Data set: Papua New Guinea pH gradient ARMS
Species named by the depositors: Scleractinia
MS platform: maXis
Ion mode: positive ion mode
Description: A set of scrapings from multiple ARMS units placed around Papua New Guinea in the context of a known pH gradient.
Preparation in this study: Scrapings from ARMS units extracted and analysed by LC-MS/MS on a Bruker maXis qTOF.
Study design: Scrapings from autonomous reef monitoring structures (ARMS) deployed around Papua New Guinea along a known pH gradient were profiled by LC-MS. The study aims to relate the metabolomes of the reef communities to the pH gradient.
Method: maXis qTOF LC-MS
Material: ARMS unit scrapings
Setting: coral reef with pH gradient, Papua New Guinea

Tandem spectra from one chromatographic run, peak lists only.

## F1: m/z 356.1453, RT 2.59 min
        Mass    Rel. Int.
    107.0511           14
    110.0597           17
    116.0647           16
    121.0637           15
    148.0765           20
    153.0248           15
    179.9661           13
    191.0733           16
    191.1145           12
    197.0560           15
    209.9319           12
    214.9501           14
    226.9927          100
    235.9301           11
    241.0844           12
    242.9326           16
    262.8644           12
    264.9271           11
    268.0655           10
    295.1852           14
    334.2482           16
    352.0904           21

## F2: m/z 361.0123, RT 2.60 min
        Mass    Rel. Int.
    120.0520            9
    148.0711           13
    148.1043            8
    180.9660            6
    192.1118            7
    206.8894            7
    218.9866            7
    221.8734            7
    226.1211            8
    226.9913           82
    227.9928           12
    228.9914          100
    229.9948           13
    234.8675            7
    236.0432            7
    244.0972            8
    274.9068            8
    275.0871            8
    283.0895            9
    286.9298            7
    302.8958            7
    315.1681            7

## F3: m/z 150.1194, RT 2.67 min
        Mass    Rel. Int.
    104.0071            6
    104.0578           11
    105.0549            5
    107.0736           10
    120.0800           42
    121.0900           14
    122.0951           12
    134.0442            6
    134.0957           57
    135.1041          100
    135.1287           15
    136.1059           23

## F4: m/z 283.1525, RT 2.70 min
        Mass    Rel. Int.
    130.8949           21
    140.8214           20
    141.0151           18
    142.9412           21
    152.9708           22
    153.0250           21
    165.0822           27
    186.0045           18
    189.1417           19
    194.1037           37
    198.0492           33
    209.1270          100
    210.1356           18
    211.0872           19
    224.1523           73
    225.1495           21
    227.0108           25
    235.1057           23
    250.0001           21
    251.0901           20
    253.1156           44
    268.1244           22

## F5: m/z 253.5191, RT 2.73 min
        Mass    Rel. Int.
     97.0280            8
     98.9764            7
    130.0492            8
    136.0614          100
    136.9315           56
    139.0345            7
    154.9402           22
    164.1176            8
    170.9701            9
    172.9547           18
    184.0364            7
    184.0661            7
    188.9254            8
    191.0294            7
    196.9489            7
    212.9416            7
    213.2234            8
    214.9619           11
    224.0875            7
    226.9806            9
    239.1478            7
    242.0712            9

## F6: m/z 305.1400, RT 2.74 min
        Mass    Rel. Int.
    102.0576           76
    107.0840           83
    120.0803           86
    124.0444           80
    125.0305           81
    127.0391           80
    136.0600           84
    137.0656           84
    152.0543           93
    152.9558           91
    154.9411           74
    158.9275           93
    165.0570           87
    165.0979           83
    167.0342           77
    170.0805          100
    183.1517           83
    204.0849           97
    210.0287           81
    248.1278           76
    254.1325           87
    288.2662           77

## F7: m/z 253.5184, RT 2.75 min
        Mass    Rel. Int.
     84.9632           14
     97.0285           17
    116.0025           13
    118.0390           14
    118.9184           12
    132.9703           13
    134.9234           14
    136.0614          100
    136.9311           45
    137.0132           12
    154.9413           39
    154.9758           14
    172.9509           14
    178.0728           13
    186.9255           15
    188.9198           12
    195.9400           12
    199.0753           12
    218.9394           12
    225.0894           11
    237.9856           13
    250.9572           32

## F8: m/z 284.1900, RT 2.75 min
        Mass    Rel. Int.
    105.0712           22
    108.9953           15
    131.0063           18
    136.0606           26
    137.0596           19
    140.9180           15
    141.0007           21
    141.0882           18
    148.0728           18
    169.0154           30
    171.0187           18
    187.0153           15
    198.0405           15
    198.9096           27
    203.0967           18
    216.0397           16
    225.0998          100
    225.1551           16
    226.1128           17
    229.0238           21
    253.1816           17
    268.0621           19

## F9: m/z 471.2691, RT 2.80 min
        Mass    Rel. Int.
    113.1143           14
    129.1046           20
    159.0758           13
    169.0131           13
    183.0335           14
    192.1023           77
    193.1022           13
    220.1134           13
    241.9909           14
    247.0979           15
    255.0475           15
    263.1740          100
    264.1776           15
    279.0294           14
    293.0302           21
    293.9269           21
    327.1515           13
    371.2247           13
    383.0431           13
    412.0045           15
    412.8654           16
    440.4660           16

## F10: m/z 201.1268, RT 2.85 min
        Mass    Rel. Int.
     96.0043           19
    109.1057           16
    115.0572           16
    115.9620           18
    116.0649           16
    116.9305           19
    130.0657          100
    131.0681           27
    139.0370           15
    143.0708           26
    144.0795           15
    145.0878           16
    156.9794           14
    158.9705           14
    168.0753           15
    169.0727           15
    171.0913           35
    175.1243           17
    185.1131           17
    186.1212           42
    187.1162           14
    188.1086           14

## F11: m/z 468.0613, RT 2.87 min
        Mass    Rel. Int.
     97.0297           21
    107.9696           10
    134.9811           11
    139.0385          100
    140.0429           15
    156.0632           10
    158.0443           24
    212.0832           12
    230.9998           18
    258.1144           10
    273.0116           70
    274.0992           14
    292.1114           10
    296.1012           16
    312.0848           10
    334.1151           25
    335.1206           12
    352.7299           12
    356.0939           29
    387.1676           10
    407.1194           10
    434.2359           10

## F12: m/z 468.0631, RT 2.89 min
        Mass    Rel. Int.
     97.0274           27
    139.0383          100
    140.0459           19
    158.0432           55
    164.0640           17
    165.0495           22
    213.1158           18
    214.0786           17
    215.1398           18
    223.0697           17
    226.1089           18
    231.0032           19
    247.1248           22
    260.1836           17
    273.0127           70
    275.1400           17
    296.0692           24
    311.0725           19
    334.1113           44
    356.0946           36
    373.9095           18
    424.1300           17

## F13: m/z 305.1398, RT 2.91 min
        Mass    Rel. Int.
    127.0056          100
    128.0529           72
    146.0601           80
    148.9935           77
    163.0765           81
    173.0052           67
    199.0698           83
    214.0466           68
    216.9183           88
    218.9308           67
    226.0311           79
    235.0751           79
    236.9309           71
    252.2359           77
    258.9940           81
    260.9321           71
    261.9294           68
    262.0811           77
    269.9686           73
    271.0389           77
    275.1005           73
    288.0063           73

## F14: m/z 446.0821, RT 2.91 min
        Mass    Rel. Int.
     97.0282           35
    119.0394           21
    127.0504           16
    132.9750           15
    136.0605          100
    152.0589           15
    169.0958           14
    189.0841           13
    201.0826           14
    211.0292           14
    211.1107           14
    235.0079           14
    250.9322           16
    261.0607           14
    275.0740           15
    281.0475           15
    298.8777           15
    300.9905           17
    341.8923           16
    355.1106           15
    370.0789           14
    421.0005           15

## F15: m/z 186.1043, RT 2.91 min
        Mass    Rel. Int.
    100.9550           17
    101.9481           15
    115.0379           11
    116.0605           14
    118.0703           15
    119.9614           28
    126.9652           13
    130.0651          100
    131.0712           21
    140.0431           11
    140.9607           17
    142.0615           12
    143.0701           31
    144.0791           46
    154.0680           12
    156.0642           13
    168.0803           12
    169.0803           13
    171.0915           14
    172.0903           19
    174.9056           14
    174.9819           12

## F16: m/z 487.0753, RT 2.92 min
        Mass    Rel. Int.
    102.0584            6
    107.9673            6
    111.0474            5
    149.0723            5
    161.0623            5
    183.0792            5
    186.0505            5
    187.1026            5
    188.0920            5
    211.0590           16
    236.1045            6
    239.9980            5
    255.0472          100
    256.0474           14
    256.1450            5
    302.9652            5
    311.0340            6
    359.2366            5
    376.1527            5
    398.1275            6
    454.7006            5
    471.2463            5

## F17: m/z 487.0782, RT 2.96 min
        Mass    Rel. Int.
    211.0581           10
    255.0474          100
    256.0501           13

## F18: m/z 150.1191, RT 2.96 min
        Mass    Rel. Int.
    106.0649            6
    109.0871            5
    116.9306            5
    118.0653            6
    120.0804           15
    122.0975            7
    134.0960           38
    135.1047          100
    136.1078           13

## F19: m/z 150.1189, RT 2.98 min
        Mass    Rel. Int.
    105.0041            5
    106.0631            5
    107.0018            6
    107.0723            5
    107.0869            7
    116.9305            4
    120.0795            9
    121.0823            5
    122.0227            4
    123.1000            5
    128.0665            5
    134.0960           42
    135.1043          100
    136.1072           11
    137.0448            5
    141.8293            4

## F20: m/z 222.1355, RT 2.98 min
        Mass    Rel. Int.
     92.0561            9
     93.0709           11
    100.9311            8
    101.9553           11
    103.0551           23
    105.0306           11
    111.0454           10
    113.0170            9
    116.9327            8
    121.0661          100
    122.0732           11
    122.0996            9
    131.0521           10
    132.0633            8
    140.0502           12
    141.0577           11
    143.0644            8
    152.0713            8
    153.9545            9
    163.0360            8
    180.0224           13
    210.0101           10

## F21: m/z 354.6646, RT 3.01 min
        Mass    Rel. Int.
    102.0577           12
    116.0778           12
    120.0795           14
    127.0380           18
    130.1013           12
    136.0612          100
    157.0515           19
    173.0759           18
    192.1201           12
    211.2055           14
    217.0341           12
    219.0721           14
    225.1612           18
    232.0821           12
    242.0588           12
    247.1144           15
    256.0048           15
    257.0886           12
    283.0327           12
    315.1328           13
    346.6631           16
    352.1689           12

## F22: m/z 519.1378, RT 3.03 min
        Mass    Rel. Int.
    114.0539            4
    191.0707            5
    197.0408          100
    198.0425            7
    207.0442            5
    210.0764            5
    233.0687            4
    239.0513           28
    240.0529            4
    257.0633            5
    271.0786           53
    272.0814            5
    282.1297            5
    329.0513            4
    341.1937            5
    352.1318            5
    366.0700            5
    378.9061            4
    404.0449            5
    404.4891            4
    429.0011            5
    480.2451            4

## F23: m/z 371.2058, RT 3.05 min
        Mass    Rel. Int.
    115.0593           19
    123.0559           21
    131.0612           18
    133.0862           21
    140.0661           20
    152.0590           28
    171.0737           18
    173.0865           18
    181.0599           21
    185.0139           19
    223.1145           18
    227.0557           21
    231.1027           22
    233.0110           18
    241.0080          100
    252.0876           18
    260.0843           18
    265.1250           22
    269.0406           22
    294.8830           18
    319.0100           19
    328.9972           19

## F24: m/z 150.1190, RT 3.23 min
        Mass    Rel. Int.
     91.0546            5
    102.0479            6
    104.0560            8
    106.0671            6
    107.0822            6
    109.0497            8
    115.0552            9
    118.0675            5
    120.0802           14
    121.0847            6
    122.0982           14
    133.0900            8
    134.0965           72
    134.1344            6
    135.1037          100
    136.1066           20
    137.1079            8
    145.1071            6
    147.1037            5
    148.0877            6

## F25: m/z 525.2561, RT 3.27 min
        Mass    Rel. Int.
    110.0723           63
    189.0760           78
    194.0616           68
    203.1027           72
    206.0689           67
    229.1507           78
    236.0618           64
    260.8841           89
    276.1381           68
    298.9880           72
    322.8891           70
    329.1484           72
    355.1633           74
    357.2066           67
    358.8635           81
    361.1216           77
    435.1359           88
    437.0518           67
    442.9798           73
    445.0305           64
    487.1606          100
    523.2357           64

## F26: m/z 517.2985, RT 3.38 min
        Mass    Rel. Int.
    152.0712           10
    155.0875           10
    215.1169           56
    216.1263           12
    231.0132            9
    244.0882           10
    253.0205           10
    260.2030           13
    264.9565           10
    267.0208            9
    269.1649           10
    279.0793           10
    280.0609           10
    286.1923          100
    287.1931           10
    288.2058           10
    295.0436           10
    337.1035           10
    342.2090           12
    384.1266           10
    417.4352           10
    445.6772           13

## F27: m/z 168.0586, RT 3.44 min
        Mass    Rel. Int.
     97.0053           13
    107.0484          100
    107.0698           11
    108.0541           14
    108.9458           11
    121.0596           11
    126.9721           10
    131.0499           13
    135.0417           14
    139.0676           14
    152.9119           10
    153.0251           13

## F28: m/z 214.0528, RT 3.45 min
        Mass    Rel. Int.
    112.0332           21
    132.0663           31
    133.0760           21
    134.9444           20
    141.9738           18
    145.0787           43
    145.9711           20
    152.0702           29
    157.0217           20
    158.9302           21
    160.0862           73
    166.0892           31
    167.0938           36
    172.0903           21
    174.1026           45
    186.0886           21
    188.0347           18
    199.0404          100
    200.0401           34
    206.0503           51
    207.0460           36
    209.9768           28

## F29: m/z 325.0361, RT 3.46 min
        Mass    Rel. Int.
     91.0373           16
    117.0557           30
    124.0801           16
    138.0180           17
    143.0744           21
    146.9321           18
    148.0366           20
    154.1248           22
    166.0200           18
    169.0596           17
    184.0877           18
    202.0631           21
    208.0677           17
    219.9774           19
    223.9677          100
    224.0905           20
    225.9675           70
    235.0965           18
    251.1196           28
    267.9821           16
    269.0310           21
    296.0460           17

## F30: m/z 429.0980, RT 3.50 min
        Mass    Rel. Int.
    121.0265            9
    129.1022            9
    152.0539            9
    167.0498           10
    173.0837            9
    188.1188            9
    195.1024            9
    204.0424           11
    206.1001           10
    213.0926            9
    224.0308            9
    244.0941           10
    278.0957           10
    318.1110            9
    321.0461           13
    328.8957            9
    333.0049            9
    355.1142            9
    397.0583            9
    412.0956           13
    427.1205          100
    427.1765            9

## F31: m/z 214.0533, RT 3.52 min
        Mass    Rel. Int.
    131.0041            8
    145.0757           10
    146.0842           21
    152.1434           62
    153.0879            9
    153.1426            9
    166.0907            9
    167.0973            9
    170.1517          100
    174.0198            9
    174.1024           12
    175.1084           32
    181.9607           10
    189.1330           17
    191.0248           12
    192.0430           15
    199.0415           10
    200.0398           23
    203.1254           11
    206.0479           20
    207.0496           26
    212.1746           39

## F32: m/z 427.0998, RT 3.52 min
        Mass    Rel. Int.
    152.0564           77
    158.1083           77
    160.0713           60
    188.1166           69
    214.0554           68
    238.0043           80
    240.1398           56
    247.0414           69
    251.0773           77
    254.0079          100
    261.1219           66
    278.1590           61
    302.9756           84
    313.1013           96
    321.0891           59
    324.8373           67
    337.1107           59
    370.1631           80
    390.0900           63
    412.0913           58
    415.0882           59
    422.0547           59

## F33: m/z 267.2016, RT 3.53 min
        Mass    Rel. Int.
    100.9890           11
    101.9512           14
    113.9646           12
    114.0220           13
    121.0616           11
    122.9829           11
    124.0180           14
    125.0952           11
    126.1037          100
    127.0953           22
    128.0889           13
    143.1275           15
    144.1399           13
    144.9462           12
    151.9485           11
    154.1273           17
    161.9602           14
    167.0216           12
    185.0096           14
    195.0164           15
    209.1715           11
    237.1784           11

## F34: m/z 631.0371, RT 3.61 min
        Mass    Rel. Int.
    137.0437           15
    169.0159           12
    195.0313           23
    196.0350           15
    207.0127           15
    217.0856           16
    227.0018           13
    228.0199           13
    229.0204          100
    230.0228           21
    322.1671           15
    369.0232           13
    385.0868           15
    404.0673           18
    450.5347           13
    460.1876           22
    480.8558           13
    514.2383           15
    520.1310           13
    592.0574           13
    615.1592           15
    617.9216           13

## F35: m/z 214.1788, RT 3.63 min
        Mass    Rel. Int.
     95.1018           24
    112.0904           24
    120.0545           23
    131.0619           33
    132.0682           37
    138.0661           28
    139.0745           24
    143.0623           23
    145.0681           34
    152.0830           47
    152.1450           23
    153.1474           27
    154.1585          100
    159.0786           25
    160.0829           42
    169.1678           54
    174.1017           41
    192.0194           37
    193.0293           36
    196.1787           30
    206.0493           31
    209.9807           28

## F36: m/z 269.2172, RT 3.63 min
        Mass    Rel. Int.
     96.0590            7
    107.0514            7
    109.0705            8
    117.9962            7
    121.0728            7
    126.1029          100
    127.1058            7
    129.1500            7
    130.0745            7
    143.0359            9
    143.1260           17
    145.0880            7
    146.0966            9
    149.9561            9
    158.9256            8
    162.0315           12
    165.0960            8
    177.0895            8
    184.0990           10
    206.0635            7
    211.0673            7
    220.1699            9

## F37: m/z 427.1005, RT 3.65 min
        Mass    Rel. Int.
    109.0310           46
    146.0797           39
    168.1375           44
    180.0735           39
    183.0770           50
    188.1203          100
    189.1279           38
    205.0877           58
    212.1763           57
    217.1652           37
    228.0108           40
    247.0233           62
    260.8717           45
    263.0556           44
    296.1220           40
    305.0515           41
    314.1418           36
    352.1288           44
    367.1682           40
    405.1425           37
    424.2460           37
    425.2180           42

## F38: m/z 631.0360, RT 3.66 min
        Mass    Rel. Int.
    136.0403            9
    137.0443           29
    159.0132            9
    195.0327           28
    196.0402           24
    197.0457           21
    207.0173           10
    228.0130          100
    229.0193           43
    230.0224           17
    238.9878           39
    260.9958           24
    275.0114            9
    295.0320           25
    296.0338           10
    306.9830            9
    307.0323           12
    337.0422           20
    367.0305           17
    391.0807           11
    403.0445           16
    435.0310           13

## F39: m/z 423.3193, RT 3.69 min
        Mass    Rel. Int.
    118.0651           20
    144.0555           20
    163.9698           22
    168.0725           20
    170.1590           20
    190.1227           19
    197.0002           21
    212.1749          100
    231.0676           21
    232.0973           20
    241.1091           19
    253.1407           21
    291.9646           22
    301.0353           22
    309.2086           20
    319.0168           25
    333.1576           23
    346.1446           20
    347.8017           19
    353.1294           22
    355.1330           20
    356.1501           19

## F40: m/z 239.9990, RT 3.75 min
        Mass    Rel. Int.
    105.9808           11
    117.0593           10
    121.0131           10
    121.0328           11
    124.1108           13
    133.0591           11
    146.0700          100
    153.0368           10
    159.0779           10
    160.0869           35
    161.0944           28
    165.0210           10
    183.0061           13
    185.9551           10
    192.1694           11
    195.0076           10
    206.1883           17
    215.0168           10
    218.0654           11
    223.1882           12
    224.9878           44
    226.9858           35

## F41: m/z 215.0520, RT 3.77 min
        Mass    Rel. Int.
    131.0597           20
    132.0659           17
    133.0772           18
    145.0649           17
    146.0822           55
    147.0827           26
    153.1424           20
    159.0779           33
    160.0865           47
    161.0941           34
    167.0953           45
    174.0995           37
    175.1095           31
    188.1162          100
    189.1236           36
    193.0405           37
    199.0394           37
    200.0363           28
    206.0495           32
    207.0469           32
    209.9799           26
    212.9880           16

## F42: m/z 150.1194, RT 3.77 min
        Mass    Rel. Int.
    107.0737            6
    107.0943            6
    110.9195            6
    118.0651           13
    119.0727            8
    120.0810           34
    121.0944            8
    122.0951            7
    122.1214            7
    123.0955            8
    133.0874            6
    134.0965           66
    134.9489            7
    135.1046          100
    136.1047           38

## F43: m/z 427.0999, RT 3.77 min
        Mass    Rel. Int.
    133.1104           10
    160.0823            9
    161.1229           11
    171.0370            9
    175.1161            9
    183.1114            9
    187.1079           16
    188.1181          100
    189.1232           57
    210.9857            9
    214.1193            9
    229.1143            9
    239.9948           11
    240.0626            9
    285.1593            9
    323.3359           10
    329.9107           11
    330.2036            9
    333.1805           13
    339.0499            9
    348.2047           12
    414.1035            9

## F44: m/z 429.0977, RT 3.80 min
        Mass    Rel. Int.
     97.0287           15
    187.1119           15
    188.1169          100
    189.1209           35
    200.0202           16
    207.0986           14
    212.0946           15
    213.0957           17
    232.9259           18
    255.1079           16
    261.9105           17
    262.0684           17
    285.9769           15
    330.9819           15
    333.1829           23
    348.1988           18
    369.0385           15
    375.1307           15
    385.0712           15
    389.1238           14
    413.1006           14
    427.1229           99

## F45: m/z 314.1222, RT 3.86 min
        Mass    Rel. Int.
    109.1033           25
    128.1150           20
    130.9788           19
    148.9870           18
    149.9603           20
    150.0914           21
    153.0714           21
    160.0810           20
    161.0620           23
    167.0830           17
    168.0877           20
    169.0696           21
    175.0377          100
    176.0468           19
    188.0917           21
    201.9071           22
    215.1161           20
    238.0744           19
    258.1377           21
    272.0288           20
    278.9157           20
    279.9370           18

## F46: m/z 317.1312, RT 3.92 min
        Mass    Rel. Int.
    106.0640           11
    109.0307            7
    118.9251            7
    120.0804           11
    128.0754            8
    130.0618            7
    134.0595           19
    135.0707           10
    136.0759           12
    137.0400            7
    148.0756          100
    149.0834           21
    164.0717            8
    166.0856           26
    176.0680           12
    192.9513            7
    194.0794           11
    212.9474            7
    212.9851            7
    214.1165            7
    220.9783            7
    229.1325            7

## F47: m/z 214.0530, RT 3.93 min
        Mass    Rel. Int.
    131.0589           28
    132.0692           13
    133.0752           14
    145.0733           16
    146.0821           48
    147.0841           12
    159.0781           14
    160.0864           74
    161.0939           17
    167.0937           36
    173.0949           10
    174.1022           27
    175.1100           28
    188.1181          100
    189.1232           16
    192.0408           13
    193.0403           21
    199.0419           22
    200.0398           25
    206.0518            9
    207.0477           18
    211.9750           13

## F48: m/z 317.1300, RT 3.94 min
        Mass    Rel. Int.
    115.0544           11
    117.0683            6
    119.0946            7
    130.0637            7
    136.0773            6
    142.0651           21
    143.0859            6
    148.0772           19
    157.0991            6
    166.0865           11
    167.0860            7
    170.0542            6
    174.0566            7
    194.0830           14
    220.9829          100
    221.9821            7
    222.9803           42
    223.9820            6
    229.1990            7
    257.1304            6
    299.9033           15
    301.8987           37

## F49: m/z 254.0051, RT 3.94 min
        Mass    Rel. Int.
    131.0498           32
    174.1013           51
    182.9878           36
    191.0378           33
    192.0238           31
    193.0428           34
    204.1137           33
    206.0505           31
    207.0504           57
    208.9587           30
    214.0694           31
    221.9864           32
    223.9817           37
    230.9922           32
    232.9973           37
    238.0017           35
    238.9947          100
    239.9933           87
    245.0020           35
    246.0026           83
    249.0131           37
    252.0123           36

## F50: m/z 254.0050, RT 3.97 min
        Mass    Rel. Int.
    103.0412           49
    105.0753           67
    145.0684          100
    163.0231           47
    166.0840           48
    167.0935           50
    170.9564           45
    179.0302           48
    189.0383           49
    190.9825           63
    191.0375           57
    192.0318           46
    206.0517           51
    206.9810           45
    207.0495           57
    209.9691           53
    225.9799           98
    230.9828           48
    237.9930           77
    238.9984           88
    246.0023           78
    246.9995           59

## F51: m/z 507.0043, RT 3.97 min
        Mass    Rel. Int.
     75.0305           62
    116.0175           50
    152.0637           55
    154.0902           59
    161.0875           50
    182.0519           69
    193.0480           51
    203.1337           56
    218.9160           52
    233.1687           62
    239.1508           53
    262.8483           54
    277.1540           52
    292.8936           51
    293.1526           56
    295.1186           59
    346.8783           64
    367.1175           56
    381.9995           53
    468.1364           57
    505.0403           75
    505.2557          100

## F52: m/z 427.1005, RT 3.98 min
        Mass    Rel. Int.
    188.1174          100
    189.1244           36
    319.1802            6
    333.1786           11
    348.2023            8
    349.2091            7
    412.0959            6
    414.0975            9

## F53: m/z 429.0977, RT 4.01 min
        Mass    Rel. Int.
    135.1130            9
    168.0594            9
    188.1171          100
    189.1238           18
    190.1255            8
    192.0013            7
    199.9860            8
    204.1380            8
    213.0256            8
    214.9178            9
    239.0121            8
    246.1254            8
    261.1280            7
    290.9145            8
    307.0418            7
    312.9213            8
    319.1755           10
    333.1746           18
    348.2061            7
    367.1935            8
    414.0983            8
    427.1249           72

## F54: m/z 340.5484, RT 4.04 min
        Mass    Rel. Int.
    133.0622           58
    141.0623           63
    152.0564           55
    161.0977           59
    174.1248           66
    184.9555           58
    217.1030           62
    218.1159           63
    220.0424           58
    221.0650          100
    243.1251           58
    262.1133           59
    262.8710           64
    269.0603           58
    284.0951           65
    296.1247           66
    318.0437           60
    318.1431           59
    319.0844           54
    325.1458           56
    327.0433           67
    329.1197           54

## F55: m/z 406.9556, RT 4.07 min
        Mass    Rel. Int.
    112.1103           21
    130.1218          100
    131.1269           11
    135.1134            6
    138.0135            7
    145.0255            6
    149.0224            5
    212.0773            6
    219.9069            8
    239.0475            6
    261.1061            7
    276.8730           11
    277.8623           36
    278.8601            6
    279.8638           12
    297.0539            6
    308.8936            6
    340.9698            7
    345.3791            6
    346.0562            6
    387.0149            6
    404.9777           31

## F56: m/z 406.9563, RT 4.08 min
        Mass    Rel. Int.
     97.0326           11
    112.1119           33
    130.0378            9
    130.1226          100
    131.1273           10
    140.0760            8
    160.0914            9
    196.1742            9
    208.9873            8
    235.1117            9
    273.0380            9
    275.8629           36
    276.8585            9
    277.8648           27
    280.1840           10
    282.0627            9
    285.9431           10
    340.0695           10
    340.1173            9
    363.1361            9
    389.2289            9
    404.9827           46

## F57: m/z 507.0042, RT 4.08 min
        Mass    Rel. Int.
    107.0491           10
    161.0901           11
    212.1060           13
    254.0143           17
    265.1184           10
    273.1268           10
    287.2065           11
    324.9736           10
    328.0338           10
    344.1961           11
    366.1536           15
    366.1955           11
    383.1052           11
    385.6726           10
    426.3134           17
    426.9711           11
    450.8936           12
    478.9852           11
    482.3405           10
    490.0116           10
    492.0030           14
    505.0356          100

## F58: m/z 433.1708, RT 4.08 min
        Mass    Rel. Int.
     93.0708           13
    132.0815           12
    133.0278           13
    137.0452           43
    139.9913           15
    151.1106           13
    163.0604           12
    169.0130           12
    179.0197           20
    199.0446           16
    207.0097           12
    226.1508           15
    228.0125           18
    229.0216           21
    236.1534           12
    241.1108           19
    242.1109           33
    324.6794           13
    325.1295           22
    349.1650          100
    350.1740           21
    353.0883           13

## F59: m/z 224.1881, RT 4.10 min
        Mass    Rel. Int.
    138.9689           39
    140.1091           35
    142.0782           46
    142.9763           44
    147.0404           41
    160.0876           66
    160.9866           35
    164.0871           41
    166.1603           94
    174.1053          100
    175.1111           39
    181.0599           43
    183.1574           35
    184.1665           43
    186.0615           37
    197.0506           39
    202.1424           36
    204.0966           53
    207.0442           37
    208.1740           40
    210.1844           36
    222.0673           40

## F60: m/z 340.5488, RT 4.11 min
        Mass    Rel. Int.
     91.0563           45
    110.1036           39
    123.0816           43
    127.0819           39
    156.0357           39
    191.0652           38
    210.1340           40
    219.0782           36
    221.0888           39
    236.1077           37
    249.0444           43
    251.9485           42
    255.0157           54
    279.0785           39
    279.1125           38
    287.1661           40
    293.0928          100
    294.0914           55
    326.8959           37
    331.2209           45
    333.0706           37
    338.9139           94

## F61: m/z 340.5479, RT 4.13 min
        Mass    Rel. Int.
    154.1290           42
    169.0961           35
    192.1012           46
    199.1179           37
    205.9462           37
    209.0826           41
    211.1539           39
    217.0887           34
    219.1491           34
    221.1172           35
    223.1058           41
    227.1129           34
    238.9512           38
    239.1205           70
    245.1093           34
    283.7804           45
    285.0826           38
    293.1010           39
    325.8968           37
    329.2393           37
    333.0511           36
    338.9159          100

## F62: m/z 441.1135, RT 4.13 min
        Mass    Rel. Int.
    107.0534           17
    140.1469           15
    155.0282           16
    173.9990           15
    174.9770           16
    175.1181           16
    188.1174           30
    189.1280           15
    201.1252           16
    202.1329          100
    203.1427           38
    206.9299           17
    211.1047           15
    211.8949           15
    227.1159           15
    250.1011           15
    280.1445           15
    300.1457           15
    327.1230           16
    347.1911           18
    354.1892           18
    425.0945           17

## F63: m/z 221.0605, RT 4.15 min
        Mass    Rel. Int.
    132.0672           32
    142.0238           14
    142.0665           24
    146.0846           22
    152.0797           15
    159.0132           18
    159.0805           20
    160.0944           31
    161.0951           20
    166.0817           25
    174.1019           75
    187.1115           24
    188.1188           58
    189.1235           27
    194.0229           14
    202.1347          100
    203.1396           15
    206.0496           50
    207.0478           15
    212.9651           21
    213.0580           15
    214.0575           45
